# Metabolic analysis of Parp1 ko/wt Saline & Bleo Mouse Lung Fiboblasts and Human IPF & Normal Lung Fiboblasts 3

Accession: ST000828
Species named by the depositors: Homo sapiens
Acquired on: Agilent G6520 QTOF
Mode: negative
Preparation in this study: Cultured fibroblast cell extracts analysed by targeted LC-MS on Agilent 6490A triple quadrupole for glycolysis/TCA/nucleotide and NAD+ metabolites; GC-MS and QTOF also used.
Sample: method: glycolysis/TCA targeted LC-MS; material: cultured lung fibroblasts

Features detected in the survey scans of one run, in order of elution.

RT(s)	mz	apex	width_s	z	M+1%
1941	171.138	1.3e3	9	-	-
1942	755.982	1.4e3	161	-	-
1942	1007.989	1.0e3	9	-	-
1942	725.506	7.7e2	32	-	-
1942	113.021	7.5e2	8	-	-
1944	325.022	8.2e2	12	-	-
1944	884.008	6.4e2	78	-	-
1945	357.931	8.0e2	32	-	-
1945	999.018	7.8e2	52	-	-
1945	152.936	6.3e2	17	-	-
1946	194.909	8.3e2	14	-	-
1947	241.217	1.7e3	93	-	-
1947	723.980	5.8e2	24	-	-
1948	347.009	6.7e2	29	-	-
1948	469.943	6.2e2	18	-	-
1949	1005.012	6.4e2	14	-	-
1949	250.038	6.2e2	12	-	-
1949	994.029	6.0e2	32	-	-
1949	150.933	5.9e2	9	-	-
1949	417.076	5.8e2	9	-	-
1950	263.053	1.3e3	108	-	-
1950	345.089	8.8e2	86	-	-
1950	174.056	8.0e2	20	-	-
1950	129.091	7.5e2	70	-	-
1950	725.995	7.4e2	46	-	-
1950	150.936	6.6e2	20	-	-
1952	897.018	7.8e2	63	-	-
1952	303.231	7.1e2	24	-	-
1953	176.987	1.1e3	53	-	-
1953	693.969	9.3e2	37	-	-
1954	449.095	7.1e2	10	-	-
1954	209.072	6.1e2	8	-	-
1955	116.071	5.9e2	21	-	-
1956	345.084	6.3e2	10	-	-
1957	1007.991	8.6e2	12	-	-
1957	325.017	6.9e2	24	-	-
1958	299.001	8.5e2	52	-	-
1958	715.975	7.4e2	36	-	-
1959	130.087	9.1e2	21	-	-
1959	271.084	7.7e2	25	-	-
1961	1007.998	9.3e2	73	1	28
1961	262.061	6.7e2	29	-	-
1961	250.040	6.2e2	34	-	-
1961	265.149	6.0e2	6	-	-
1965	171.101	8.4e2	23	-	-
1965	305.020	7.3e2	39	-	-
1966	174.953	6.7e2	15	-	-
1966	715.977	6.6e2	8	-	-
1967	728.995	1.2e3	127	-	-
1967	723.974	6.3e2	13	-	-
1967	684.597	6.3e2	64	-	-
1967	380.987	6.0e2	17	-	-
1969	174.060	7.7e2	5	-	-
1970	235.180	1.5e3	69	-	-
1970	227.200	1.4e3	98	-	-
1970	725.508	7.7e2	64	-	-
1972	253.216	1.1e3	36	-	-
1973	183.006	6.4e2	23	-	-
1973	435.079	6.3e2	7	-	-
1974	293.178	7.8e2	15	-	-
1974	180.996	6.0e2	8	-	-
1976	423.090	8.2e2	48	-	-
1976	316.058	5.9e2	7	-	-
1978	298.998	8.7e2	8	-	-
1978	223.019	7.6e2	19	-	-
1979	177.039	8.7e2	34	-	-
1979	330.917	8.1e2	55	-	-
1980	305.245	7.2e2	26	-	-
1980	151.051	6.8e2	17	-	-
1984	271.153	6.0e2	5	-	-
1986	286.910	1.0e3	65	-	-
1987	417.073	7.8e2	31	-	-
1988	258.920	1.2e3	41	-	-
1988	209.067	7.2e2	52	-	-
1988	357.928	6.0e2	19	-	-
1988	225.079	6.0e2	25	-	-
1989	299.004	7.8e2	13	-	-
1990	177.042	7.2e2	23	-	-
1990	279.229	6.8e2	18	-	-
1990	1046.012	5.9e2	10	-	-
1992	693.973	7.0e2	33	-	-
1992	271.157	7.0e2	8	-	-
1992	173.957	6.8e2	36	-	-
1992	136.934	6.2e2	21	-	-
1993	994.024	6.4e2	44	-	-
1994	253.216	1.2e3	12	-	-
1995	113.021	6.1e2	27	-	-
1996	151.049	6.5e2	11	-	-
1998	262.062	6.5e2	24	-	-
1998	423.088	6.5e2	19	-	-
1999	274.051	1.0e3	25	-	-
2000	603.956	8.7e2	26	-	-
2000	303.233	8.1e2	7	-	-
2000	693.964	7.9e2	9	-	-
2000	481.963	7.8e2	12	-	-
2000	999.010	7.6e2	13	-	-
2000	345.086	7.5e2	98	-	-
2000	828.985	7.3e2	11	-	-
2000	265.148	6.7e2	37	-	-
2000	92.927	5.8e2	65	-	-
2001	194.909	8.1e2	11	-	-
2003	174.989	8.8e2	48	-	-
2003	715.974	8.4e2	48	-	-
2004	199.167	8.3e2	38	-	-
2004	312.908	8.0e2	98	-	-
2005	271.087	7.5e2	10	-	-
2005	271.160	5.9e2	15	-	-
2006	316.062	6.7e2	9	-	-
2006	174.055	6.2e2	19	-	-
2006	736.981	6.0e2	11	-	-
2006	711.478	6.0e2	13	-	-
2008	235.180	1.4e3	62	-	-
2008	227.201	1.3e3	34	-	-
2008	171.102	7.8e2	17	-	-
2009	305.016	9.3e2	11	-	-
2009	1045.999	6.2e2	9	-	-
2009	225.078	6.1e2	15	-	-
2009	969.000	5.9e2	28	-	-
2010	209.933	6.2e2	29	-	-
2010	299.004	6.1e2	15	-	-
2011	177.038	7.8e2	30	-	-
2013	303.231	6.6e2	8	-	-
2013	150.933	6.5e2	33	-	-
2014	330.915	8.1e2	18	-	-
2014	269.242	6.6e2	11	-	-
2015	176.042	1.5e3	14	-	-
2017	223.021	8.2e2	40	-	-
2017	305.020	6.4e2	15	-	-
2018	225.081	7.2e2	10	-	-
2019	253.215	9.3e2	17	-	-
2019	325.016	6.5e2	11	-	-
2020	299.002	8.5e2	9	-	-
2020	174.953	7.1e2	13	-	-
2020	312.904	6.9e2	39	-	-
2021	250.037	7.6e2	30	-	-
2024	173.956	6.8e2	27	-	-
2025	724.487	8.4e2	96	-	-
2025	152.938	6.9e2	7	-	-
2026	235.178	1.1e3	43	-	-
2026	884.002	6.1e2	40	-	-
2027	121.032	1.1e3	59	-	-
2027	417.074	7.5e2	40	-	-
2027	279.232	6.2e2	74	-	-
2028	174.989	7.6e2	25	-	-
2028	113.021	5.8e2	5	-	-
2029	211.061	6.6e2	16	-	-
2029	174.954	6.2e2	15	-	-
2031	299.002	7.4e2	7	-	-
2032	269.245	8.5e2	22	-	-
2032	305.021	7.9e2	16	-	-
2032	177.043	7.7e2	6	-	-
2032	994.030	6.4e2	44	-	-
2034	176.985	8.1e2	11	-	-
2034	347.009	6.0e2	37	-	-
2035	728.989	1.2e3	11	-	-
2035	305.015	9.6e2	26	-	-
2035	271.153	6.9e2	11	-	-
2035	339.024	6.6e2	8	-	-
2035	174.057	6.0e2	16	-	-
2035	249.973	6.0e2	27	-	-
2036	417.072	8.9e2	18	-	-
2037	253.215	9.6e2	9	-	-
2037	325.019	7.2e2	22	-	-
2037	293.176	7.0e2	50	-	-
2037	225.077	6.1e2	21	-	-
2037	682.588	6.1e2	75	-	-
2038	227.199	1.2e3	11	-	-
2040	253.218	1.0e3	7	-	-
2041	116.971	1.4e3	85	-	-
2041	129.091	1.1e3	22	-	-
2041	1036.064	6.6e2	29	-	-
2043	227.203	1.1e3	5	-	-
2043	298.996	7.2e2	8	-	-
2043	709.935	6.5e2	9	-	-
2045	136.935	6.1e2	40	-	-
2046	262.061	6.0e2	13	-	-
2046	277.046	5.8e2	5	-	-
2047	250.038	6.0e2	18	-	-
2047	116.072	5.7e2	19	-	-
2048	693.969	8.6e2	50	-	-
2048	183.005	8.0e2	24	-	-
2048	982.285	7.2e2	9	-	-
2048	113.024	7.1e2	17	-	-
2048	312.908	6.4e2	15	-	-
2050	199.167	7.1e2	5	-	-
2051	299.002	8.7e2	25	-	-
2051	305.244	6.5e2	12	-	-
2052	286.910	9.8e2	69	-	-
2052	177.039	8.8e2	41	-	-
2053	725.992	6.2e2	15	-	-
2055	174.988	8.2e2	8	-	-
2055	1006.983	6.1e2	34	-	-
2055	1080.007	5.9e2	54	-	-
2056	176.988	1.1e3	54	-	-
2057	248.044	1.3e3	9	-	-
2057	152.935	7.0e2	32	-	-
2057	994.029	7.0e2	45	-	-
2058	248.042	1.6e3	110	-	-
2059	263.056	1.1e3	9	-	-
2059	271.156	6.5e2	21	-	-
2060	271.084	6.7e2	18	-	-
2061	305.019	9.6e2	27	-	-
2061	293.178	6.6e2	25	-	-
2062	274.051	1.2e3	75	-	-
2062	209.065	9.0e2	5	-	-
2062	151.051	8.1e2	18	-	-
2062	113.020	7.0e2	13	-	-
2063	715.970	6.6e2	42	-	-
2063	386.818	5.8e2	54	-	-
2064	724.493	6.9e2	8	-	-
2064	325.018	6.5e2	6	-	-
2064	174.057	6.3e2	43	-	-
2064	828.987	6.1e2	30	-	-
2064	262.063	5.9e2	15	-	-
2066	174.991	7.5e2	14	-	-
2066	249.974	6.7e2	10	-	-
2066	593.978	5.8e2	18	-	-
2070	187.097	6.2e2	22	-	-
2070	340.993	5.8e2	8	-	-
2071	380.987	6.0e2	21	-	-
2072	449.100	6.1e2	21	-	-
2073	271.087	5.8e2	16	-	-
2074	209.934	6.4e2	42	-	-
2075	250.038	6.9e2	14	-	-
2075	1080.015	6.6e2	10	-	-
2075	271.156	6.2e2	11	-	-
2075	183.003	5.8e2	20	-	-
2076	715.979	5.8e2	13	-	-
2076	223.022	5.8e2	14	-	-
2077	345.089	7.8e2	42	-	-
2077	684.600	6.1e2	15	-	-
2078	210.933	1.7e3	7	-	-
2079	269.246	8.1e2	42	-	-
2081	223.019	6.4e2	17	-	-
2081	286.101	6.2e2	32	-	-
2084	330.918	8.1e2	7	-	-
2085	724.983	7.5e2	14	-	-
2085	225.079	6.7e2	26	-	-
2086	234.002	6.3e2	8	-	-
2087	152.938	5.8e2	10	-	-
2088	209.936	6.5e2	11	-	-
2089	723.494	5.8e2	7	-	-
